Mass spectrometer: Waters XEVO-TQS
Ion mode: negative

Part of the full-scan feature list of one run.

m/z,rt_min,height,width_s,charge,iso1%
237.833,7.86,1.9e6,24,-,-
154.990,7.86,1.9e6,40,-,-
216.963,7.91,2.9e6,11,-,-
224.453,7.91,2.9e6,8,-,-
426.233,7.91,2.8e6,34,-,-
425.336,7.91,2.5e6,21,-,-
425.464,7.91,2.5e6,16,-,-
136.936,7.91,2.4e6,82,-,-
425.977,7.91,2.3e6,16,-,-
134.951,7.91,2.2e6,16,-,-
154.542,7.91,1.9e6,37,-,-
114.912,7.95,5.1e6,11,-,-
224.773,7.95,4.9e6,18,-,-
225.093,7.95,3.9e6,18,-,-
224.965,7.95,3.8e6,45,-,-
224.837,7.95,3.6e6,32,-,-
224.645,7.95,3.0e6,13,-,-
225.029,7.99,3.9e6,50,-,-
224.901,7.99,3.9e6,29,-,-
136.808,7.99,2.5e6,37,-,-
225.285,7.99,2.2e6,47,-,-
225.349,7.99,2.1e6,37,-,-
232.711,7.99,2.1e6,40,-,-
293.017,7.99,1.8e6,126,-,-
154.926,8.04,2.0e6,74,-,-
155.118,8.04,1.8e6,21,-,-
224.581,8.04,1.8e6,42,-,-
173.236,8.08,2.4e6,50,-,-
180.727,8.08,2.1e6,34,-,-
194.619,8.12,4.4e6,40,-,-
173.108,8.12,3.4e6,32,-,-
119.073,8.12,2.8e6,69,-,-
115.168,8.12,2.6e6,50,-,-
197.244,8.12,1.8e6,55,-,-
195.068,8.17,5.2e6,34,-,-
225.157,8.17,3.0e6,47,-,-
197.180,8.17,2.0e6,97,-,-
282.710,8.17,1.9e6,18,-,-
172.916,8.21,4.6e6,55,-,-
425.592,8.21,3.3e6,40,-,-
425.656,8.21,2.9e6,37,-,-
137.064,8.21,2.8e6,18,-,-
425.784,8.21,2.7e6,34,-,-
196.860,8.21,2.6e6,58,-,-
217.155,8.21,2.4e6,26,-,-
505.928,8.26,1.2e7,13,-,-
505.864,8.26,1.0e7,16,-,-
505.672,8.26,1.0e7,16,-,-
506.120,8.26,1.0e7,13,-,-
505.608,8.26,9.8e6,16,-,-
505.736,8.26,9.6e6,16,-,-
505.992,8.26,9.4e6,16,-,-
505.800,8.26,9.3e6,16,-,-
506.056,8.26,8.2e6,18,-,-
505.480,8.26,8.2e6,24,-,-
505.352,8.26,7.4e6,16,-,-
506.184,8.26,7.0e6,18,-,-
505.288,8.26,5.2e6,24,-,-
505.224,8.26,4.3e6,8,-,-
506.248,8.26,4.2e6,21,-,-
506.376,8.26,3.1e6,13,-,-
506.952,8.26,2.3e6,11,-,-
208.640,8.26,2.2e6,103,-,-
506.632,8.26,2.1e6,16,-,-
134.887,8.26,2.0e6,45,-,-
135.015,8.26,1.8e6,71,-,-
505.544,8.30,9.6e6,16,-,-
505.416,8.30,6.3e6,16,-,-
506.312,8.30,5.2e6,13,-,-
425.528,8.30,3.7e6,16,-,-
224.709,8.30,2.9e6,42,-,-
506.504,8.30,2.2e6,21,-,-
127.973,8.30,2.1e6,53,-,-
217.283,8.30,1.9e6,42,-,-
216.899,8.34,2.6e6,40,-,-
216.835,8.34,2.6e6,42,-,-
134.951,8.34,2.2e6,26,-,-
78.866,8.34,1.8e6,63,-,-
121.058,8.39,3.2e6,13,-,-
116.512,8.39,1.9e6,90,-,-
264.529,8.39,1.8e6,21,-,-
292.761,8.39,1.8e6,47,-,-
191.290,8.43,3.6e6,26,-,-
137.128,8.43,2.5e6,24,-,-
216.642,8.43,2.4e6,18,-,-
265.425,8.43,2.3e6,45,-,-
196.668,8.43,2.0e6,18,-,-
94.680,8.48,4.3e6,108,-,-
209.088,8.48,2.6e6,16,-,-
174.965,8.48,1.8e6,79,-,-
118.753,8.52,2.0e6,105,-,-
194.363,8.52,1.9e6,63,-,-
240.778,8.52,1.9e6,29,-,-
120.802,8.52,1.8e6,29,-,-
196.988,8.56,2.4e6,32,-,-
232.775,8.56,2.3e6,61,-,-
156.975,8.56,1.9e6,42,-,-
197.116,8.61,2.0e6,58,-,-
116.897,8.65,3.1e6,61,-,-
449.917,8.65,2.7e6,18,-,-
174.901,8.65,2.1e6,40,-,-
78.802,8.65,1.9e6,47,-,-
119.201,8.65,1.9e6,32,-,-
78.610,8.65,1.8e6,34,-,-
196.732,8.70,2.2e6,50,-,-
110.750,8.70,2.2e6,37,-,-
195.772,8.70,2.1e6,21,-,-
295.129,8.70,1.9e6,18,-,-
78.674,8.70,1.8e6,37,-,-
95.192,8.74,5.2e6,92,-,-
95.256,8.74,4.2e6,16,-,-
172.980,8.74,4.0e6,16,-,-
96.985,8.74,2.1e6,16,-,-
140.777,8.74,1.9e6,47,-,-
127.909,8.74,1.9e6,47,-,-
190.778,8.78,5.9e6,24,-,-
208.832,8.78,3.8e6,18,-,-
172.596,8.78,3.0e6,61,-,-
195.132,8.83,4.2e6,40,-,-
173.044,8.83,3.9e6,21,-,-
265.041,8.83,3.2e6,32,-,-
264.785,8.83,2.2e6,58,-,-
209.216,8.83,2.2e6,34,-,-
196.604,8.83,1.9e6,79,-,-
175.029,8.83,1.9e6,24,-,-
190.970,8.87,7.4e6,21,-,-
190.842,8.87,6.8e6,16,-,-
191.162,8.87,6.4e6,16,-,-
190.906,8.87,6.3e6,45,-,-
194.812,8.87,6.0e6,55,-,-
94.872,8.87,5.7e6,126,-,-
190.650,8.87,5.6e6,13,-,-
191.226,8.87,5.3e6,18,-,-
194.876,8.87,5.3e6,37,-,-
191.098,8.87,5.1e6,42,-,-
191.034,8.87,5.1e6,16,-,-
194.748,8.87,5.1e6,74,-,-
194.684,8.87,5.1e6,45,-,-
190.714,8.87,5.0e6,21,-,-
190.522,8.87,3.3e6,26,-,-
190.586,8.87,3.1e6,55,-,-
209.152,8.87,2.5e6,26,-,-
208.704,8.87,2.2e6,108,-,-
217.027,8.87,1.9e6,63,-,-
94.552,8.92,3.7e6,61,-,-
190.458,8.92,3.0e6,21,-,-
117.089,8.92,2.9e6,42,-,-
172.468,8.92,2.6e6,32,-,-
240.906,8.92,2.0e6,34,-,-
194.555,8.96,3.8e6,29,-,-
116.833,8.96,3.5e6,53,-,-
196.924,8.96,3.0e6,21,-,-
172.660,9.00,4.6e6,45,-,-
172.788,9.00,4.6e6,24,-,-
194.491,9.00,4.1e6,34,-,-
172.532,9.00,3.3e6,26,-,-
116.704,9.00,3.0e6,24,-,-
117.025,9.00,3.0e6,58,-,-
116.961,9.05,3.3e6,42,-,-
264.913,9.05,3.3e6,11,-,-
272.723,9.05,2.8e6,26,-,-
264.977,9.05,2.5e6,40,-,-
232.583,9.05,2.0e6,53,-,-
232.903,9.05,2.0e6,45,-,-
286.487,9.05,1.8e6,47,-,-
232.455,9.05,1.8e6,29,-,-
116.769,9.09,3.4e6,40,-,-
116.640,9.09,2.9e6,90,-,-
210.881,9.09,2.5e6,24,-,-
232.647,9.09,2.0e6,26,-,-
141.225,9.09,1.9e6,87,-,-
154.606,9.09,1.9e6,74,-,-
116.448,9.09,1.9e6,29,-,-
265.233,9.09,1.8e6,37,-,-
194.940,9.13,4.5e6,37,-,-
232.967,9.13,3.1e6,34,-,-
116.576,9.13,2.9e6,11,-,-
208.896,9.13,2.9e6,71,-,-
233.031,9.13,2.5e6,53,-,-
208.960,9.13,2.5e6,32,-,-
196.732,9.13,2.4e6,18,-,-
118.753,9.13,2.4e6,45,-,-
208.768,9.13,2.3e6,58,-,-
240.778,9.13,2.0e6,16,-,-
95.128,9.18,5.6e6,69,-,-
195.196,9.18,3.0e6,21,-,-
209.024,9.18,2.4e6,26,-,-
195.260,9.18,2.2e6,24,-,-
197.308,9.18,1.8e6,26,-,-
95.320,9.22,2.4e6,134,-,-
232.839,9.22,2.1e6,45,-,-
196.796,9.22,2.1e6,37,-,-
121.250,9.22,1.8e6,55,-,-
286.743,9.27,2.8e6,13,-,-
194.427,9.27,2.6e6,37,-,-
232.711,9.27,2.5e6,37,-,-
292.889,9.27,2.4e6,16,-,-
292.633,9.27,2.0e6,32,-,-
94.744,9.31,5.0e6,69,-,-
154.734,9.35,3.1e6,21,-,-
